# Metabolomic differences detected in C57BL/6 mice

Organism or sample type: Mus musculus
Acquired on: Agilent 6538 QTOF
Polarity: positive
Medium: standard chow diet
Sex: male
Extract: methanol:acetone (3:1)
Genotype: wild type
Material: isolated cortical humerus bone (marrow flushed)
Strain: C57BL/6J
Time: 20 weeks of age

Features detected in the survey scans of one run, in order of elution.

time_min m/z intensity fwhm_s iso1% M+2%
7.43 197.891 2.3e3 30 - -
7.43 139.984 1.5e3 10 - -
7.45 116.069 4.8e3 15 - -
7.45 104.954 2.2e3 8 - -
7.45 194.020 1.7e3 37 - -
7.45 194.854 1.5e3 31 - -
7.45 245.095 1.5e3 34 - -
7.48 677.352 2.9e3 7 - -
7.48 186.105 2.6e3 14 - -
7.48 221.874 2.3e3 38 - -
7.48 206.880 1.8e3 20 - -
7.48 239.002 1.8e3 23 - -
7.48 243.893 1.6e3 60 - -
7.48 282.902 1.5e3 12 - -
7.50 111.943 6.7e3 15 - -
7.50 215.119 1.5e3 10 - -
7.52 667.891 4.7e3 8 - -
7.52 678.357 4.4e3 10 60 -
7.52 129.098 2.4e3 59 - -
7.52 112.046 2.4e3 30 - -
7.52 148.974 2.0e3 22 - -
7.52 295.147 2.0e3 12 - -
7.52 305.148 2.0e3 16 - -
7.55 176.118 1.7e3 10 - -
7.55 129.929 1.6e3 10 - -
7.55 212.825 1.3e3 12 - -
7.57 142.974 4.5e3 320 - -
7.57 149.935 2.7e3 15 - -
7.57 227.111 2.7e3 75 - -
7.57 206.885 1.4e3 34 - -
7.59 147.108 6.7e3 31 - -
7.59 185.058 4.5e3 26 - -
7.59 237.006 2.2e3 27 - -
7.59 380.110 1.5e3 10 - -
7.59 152.897 1.5e3 14 - -
7.61 157.075 2.1e3 7 - -
7.61 104.954 2.1e3 82 - -
7.64 111.073 7.1e3 46 - -
7.64 125.984 3.8e3 86 - -
7.64 699.369 2.1e3 14 - -
7.64 526.306 1.3e3 16 - -
7.64 161.981 1.3e3 25 - -
7.66 204.884 6.0e3 87 - -
7.66 200.034 2.2e3 57 - -
7.66 130.998 2.1e3 48 - -
7.66 323.221 1.3e3 89 - -
7.68 170.087 1.0e4 49 14 -
7.68 212.100 4.5e3 53 - -
7.68 191.072 4.5e3 49 - -
7.68 700.372 2.6e3 8 76 -
7.68 318.871 2.4e3 16 - -
7.68 1049.066 1.4e3 10 - -
7.70 469.252 1.0e4 7 70 -
7.70 143.995 5.3e3 35 - -
7.70 536.238 4.8e3 15 85 -
7.70 153.064 4.7e3 25 - -
7.70 689.901 4.0e3 5 73 -
7.70 467.596 2.8e3 7 - -
7.70 285.089 2.6e3 50 - -
7.70 242.126 2.6e3 31 - -
7.70 475.245 1.7e3 5 - -
7.70 570.230 1.4e3 12 - -
7.70 335.860 1.3e3 20 - -
7.73 180.880 1.3e3 12 - -
7.73 308.841 1.3e3 37 - -
7.75 111.940 7.0e3 18 - -
7.75 185.053 4.0e3 7 - -
7.75 453.164 1.3e3 18 - -
7.77 168.111 5.5e3 45 - -
7.77 126.101 5.0e3 52 - -
7.77 248.049 1.7e3 59 - -
7.77 677.352 1.7e3 23 - -
7.77 176.118 1.4e3 10 - -
7.80 139.104 3.4e3 15 - -
7.80 184.878 2.5e3 14 - -
7.80 288.918 1.8e3 45 - -
7.80 295.188 1.6e3 15 - -
7.80 721.383 1.6e3 8 - -
7.80 103.127 1.6e3 15 - -
7.82 162.916 4.8e3 112 - -
7.82 217.103 4.0e3 20 - -
7.82 178.884 2.9e3 64 - -
7.82 157.075 1.9e3 33 - -
7.82 112.046 1.6e3 27 - -
7.82 197.133 1.3e3 14 - -
7.84 140.915 3.1e3 41 - -
7.84 232.886 2.2e3 91 - -
7.84 245.133 1.5e3 12 - -
7.89 714.394 9.8e3 8 52 -
7.89 230.884 9.1e3 124 - -
7.89 143.995 5.0e3 56 - -
7.89 711.915 3.5e3 10 75 -
7.89 722.383 3.3e3 10 - -
7.89 172.856 1.6e3 16 - -
7.91 111.943 5.8e3 34 - -
7.91 153.064 3.6e3 12 - -
7.91 305.148 1.9e3 20 - -
7.91 292.869 1.8e3 45 - -
7.91 489.582 1.3e3 8 - -
7.93 107.947 7.2e3 153 - -
